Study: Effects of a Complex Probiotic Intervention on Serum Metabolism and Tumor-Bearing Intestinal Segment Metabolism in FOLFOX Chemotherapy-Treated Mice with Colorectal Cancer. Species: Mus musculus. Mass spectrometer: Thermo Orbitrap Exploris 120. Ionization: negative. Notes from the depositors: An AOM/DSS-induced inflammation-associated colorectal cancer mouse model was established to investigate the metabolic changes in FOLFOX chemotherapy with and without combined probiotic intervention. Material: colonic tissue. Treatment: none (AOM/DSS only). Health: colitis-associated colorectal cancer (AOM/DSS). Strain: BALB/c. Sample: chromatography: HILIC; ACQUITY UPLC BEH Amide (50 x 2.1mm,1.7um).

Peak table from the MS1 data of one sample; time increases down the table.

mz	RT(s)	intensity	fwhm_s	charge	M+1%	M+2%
230.039	195	1.6e5	4	-	-	-
243.038	195	1.4e5	4	-	-	-
174.992	195	1.1e5	12	-	-	-
130.014	195	1.1e5	4	-	-	-
294.028	195	8.9e4	4	-	-	-
514.874	195	8.1e4	9	-	-	-
128.035	196	6.9e5	4	-	-	-
199.035	196	6.6e5	4	1	8	-
478.982	196	2.7e5	8	1	23	25
219.977	196	1.7e5	8	-	-	-
576.959	196	1.4e5	8	-	-	-
556.885	196	1.3e5	9	-	-	-
281.903	196	1.2e5	8	-	-	-
337.869	196	1.1e5	9	-	-	-
203.999	196	9.9e4	7	-	-	-
286.188	196	8.7e4	5	-	-	-
399.953	196	7.8e4	10	-	-	-
278.928	197	6.6e5	12	-	-	-
236.918	197	3.1e5	10	-	-	-
220.886	197	1.4e5	10	-	-	-
416.897	197	1.4e5	7	-	-	-
474.939	197	1.3e5	9	-	-	-
240.035	197	1.1e5	8	-	-	-
461.882	197	9.6e4	6	-	-	-
166.983	197	9.4e4	9	-	-	-
280.926	197	9.4e4	9	-	-	-
190.035	197	7.6e4	12	-	-	-
175.072	197	1.1e6	4	-	-	-
254.014	197	6.7e5	5	-	-	-
187.097	197	6.7e5	3	-	-	-
360.931	197	4.6e5	5	-	-	-
306.039	197	4.2e5	4	-	-	-
318.921	197	2.8e5	5	-	-	-
381.005	197	2.5e5	8	1	23	22
458.908	197	2.4e5	7	-	-	-
376.962	197	2.1e5	6	-	-	-
235.953	197	1.3e5	5	-	-	-
255.108	197	1.1e5	5	-	-	-
379.937	197	7.5e4	4	-	-	-
262.954	198	9.2e5	3	-	-	-
344.957	198	7.0e5	3	-	-	-
216.098	198	5.0e5	3	-	-	-
442.934	198	3.6e5	2	-	-	-
524.937	198	3.0e5	3	-	-	-
220.944	198	2.8e5	3	-	-	-
458.965	198	2.6e5	2	-	-	-
278.985	198	2.6e5	3	-	-	-
302.947	198	2.5e5	3	-	-	-
400.923	198	2.3e5	2	-	-	-
463.008	198	2.3e5	4	-	-	-
161.056	198	2.1e5	3	-	-	-
320.996	198	2.0e5	5	-	-	-
130.051	198	2.0e5	4	-	-	-
260.049	198	2.0e5	4	-	-	-
540.911	198	1.6e5	15	-	-	-
257.075	198	1.0e5	2	-	-	-
173.017	198	1.0e5	3	-	-	-
243.059	198	8.5e4	3	-	-	-
590.966	199	8.5e5	2	-	-	-
508.963	199	7.7e5	3	-	-	-
426.960	199	6.4e5	3	-	-	-
442.991	199	6.3e5	3	-	-	-
672.969	199	5.7e5	2	-	-	-
360.988	199	5.5e5	3	-	-	-
402.999	199	4.4e5	3	-	-	-
485.001	199	4.4e5	3	-	-	-
548.955	199	3.9e5	2	-	-	-
466.952	199	3.6e5	2	-	-	-
630.958	199	3.4e5	2	-	-	-
614.927	199	2.9e5	2	-	-	-
567.004	199	2.4e5	2	-	-	-
384.949	199	2.3e5	3	-	-	-
649.009	199	1.9e5	3	-	-	-
495.963	199	1.5e5	2	-	-	-
148.970	199	8.7e4	3	-	-	-
638.888	199	8.6e4	4	-	-	-
662.013	199	1.6e5	5	-	-	-
496.029	199	1.1e5	5	-	-	-
158.009	200	5.8e5	4	-	-	-
170.043	200	4.9e5	5	-	-	-
185.020	200	2.5e5	4	-	-	-
663.497	200	1.8e5	5	-	-	-
510.483	200	1.5e5	5	-	-	-
669.015	200	1.2e5	3	-	-	-
414.026	200	1.2e5	4	-	-	-
580.010	200	1.1e5	5	-	-	-
621.506	200	1.1e5	5	-	-	-
753.983	200	1.1e5	3	-	-	-
332.023	200	1.1e5	4	-	-	-
474.047	200	1.0e5	5	-	-	-
744.017	200	9.5e4	5	-	-	-
857.970	200	7.8e4	4	-	-	-
213.016	201	1.1e6	3	-	-	-
646.039	201	1.1e6	5	1	16	-
564.037	201	1.1e6	5	1	13	-
540.075	201	1.0e6	5	1	14	-
215.039	201	1.0e6	3	-	-	-
234.046	201	9.8e5	3	-	-	-
365.115	201	8.8e5	3	-	-	-
152.044	201	8.7e5	3	-	-	-
482.034	201	8.1e5	5	1	14	-
447.118	201	7.9e5	3	-	-	-
127.001	201	6.3e5	5	-	-	-
562.057	201	6.1e5	5	1	22	-
728.042	201	6.0e5	5	1	20	-
529.121	201	5.7e5	3	-	-	-
400.031	201	5.2e5	5	-	-	-
622.078	201	5.2e5	5	-	-	-
286.032	201	5.1e5	3	-	-	-
469.100	201	4.8e5	3	-	-	-
670.000	201	4.3e5	4	1	30	-
274.039	201	4.1e5	3	-	-	-
717.087	201	4.1e5	3	-	-	-
586.018	201	4.0e5	4	-	-	-
551.102	201	3.9e5	3	-	-	-
668.021	201	3.6e5	5	-	-	-
752.003	201	3.5e5	4	1	29	-
281.107	201	3.4e5	7	-	-	-
504.016	201	3.3e5	4	-	-	-
635.084	201	3.3e5	3	-	-	-
611.124	201	3.0e5	3	-	-	-
122.022	201	2.9e5	8	-	-	-
553.082	201	2.8e5	3	-	-	-
633.105	201	2.5e5	3	-	-	-
422.013	201	2.5e5	4	-	-	-
587.998	201	2.5e5	3	-	-	-
799.090	201	2.1e5	3	-	-	-
214.044	201	2.0e5	3	-	-	-
629.000	201	2.0e5	3	-	-	-
693.962	201	1.9e5	4	-	-	-
693.127	201	1.9e5	3	-	-	-
171.027	201	1.9e5	5	-	-	-
644.060	201	1.7e5	4	-	-	-
340.010	201	1.7e5	3	-	-	-
232.093	201	1.6e5	4	-	-	-
617.018	201	1.6e5	3	-	-	-
116.035	201	1.5e5	4	-	-	-
691.983	201	1.4e5	4	-	-	-
587.009	201	1.4e5	3	-	-	-
231.027	201	1.4e5	5	-	-	-
730.019	201	1.3e5	4	-	-	-
699.022	201	1.3e5	3	-	-	-
711.004	201	1.2e5	3	-	-	-
609.979	201	1.1e5	4	-	-	-
773.986	201	9.6e4	4	-	-	-
258.007	201	9.6e4	3	-	-	-
540.492	201	9.5e4	5	-	-	-
812.023	201	9.4e4	4	-	-	-
998.014	201	9.3e4	3	-	-	-
299.027	201	8.3e4	3	-	-	-
677.988	201	7.8e4	3	-	-	-
160.024	201	3.3e5	3	-	-	-
704.081	201	3.1e5	4	-	-	-
592.485	201	2.8e5	5	-	-	-
634.477	201	2.7e5	5	-	-	-
180.990	201	2.7e5	6	-	-	-
551.484	201	2.5e5	5	-	-	-
810.045	201	2.3e5	5	-	-	-
834.006	201	2.3e5	4	-	-	-
750.025	201	2.3e5	5	-	-	-
581.494	201	2.2e5	5	2	35	-
331.042	201	1.8e5	5	-	-	-
563.464	201	1.6e5	6	-	-	-
624.057	201	1.5e5	5	-	-	-
628.010	201	1.4e5	3	-	-	-
775.964	201	1.4e5	4	-	-	-
892.048	201	1.3e5	5	-	-	-
916.009	201	1.2e5	5	-	-	-
716.480	201	1.2e5	5	-	-	-
639.990	201	1.1e5	3	-	-	-
740.441	201	9.6e4	4	-	-	-
769.461	201	9.3e4	3	-	-	-
658.439	201	9.3e4	5	-	-	-
715.491	201	9.2e4	5	-	-	-
832.028	201	9.0e4	5	-	-	-
835.985	201	8.9e4	3	-	-	-
461.047	201	8.7e4	4	-	-	-
616.447	201	8.4e4	5	-	-	-
622.998	201	8.2e4	4	-	-	-
564.453	201	8.0e4	3	-	-	-
722.984	201	7.8e4	3	-	-	-
641.475	201	7.6e4	3	-	-	-
622.496	202	2.4e5	5	-	-	-
593.474	202	2.3e5	5	-	-	-
580.505	202	2.1e5	5	2	42	-
645.467	202	1.9e5	4	-	-	-
633.487	202	1.9e5	5	-	-	-
604.466	202	1.7e5	5	-	-	-
687.459	202	1.6e5	5	-	-	-
704.499	202	1.5e5	4	-	-	-
552.472	202	1.5e5	5	-	-	-
674.489	202	1.4e5	5	-	-	-
605.455	202	1.4e5	5	-	-	-
646.456	202	1.3e5	5	-	-	-
539.503	202	1.3e5	4	-	-	-
728.460	202	1.2e5	5	-	-	-
686.469	202	1.1e5	4	-	-	-
522.463	202	1.0e5	5	-	-	-
663.997	202	9.7e4	5	-	-	-
657.448	202	9.3e4	7	-	-	-
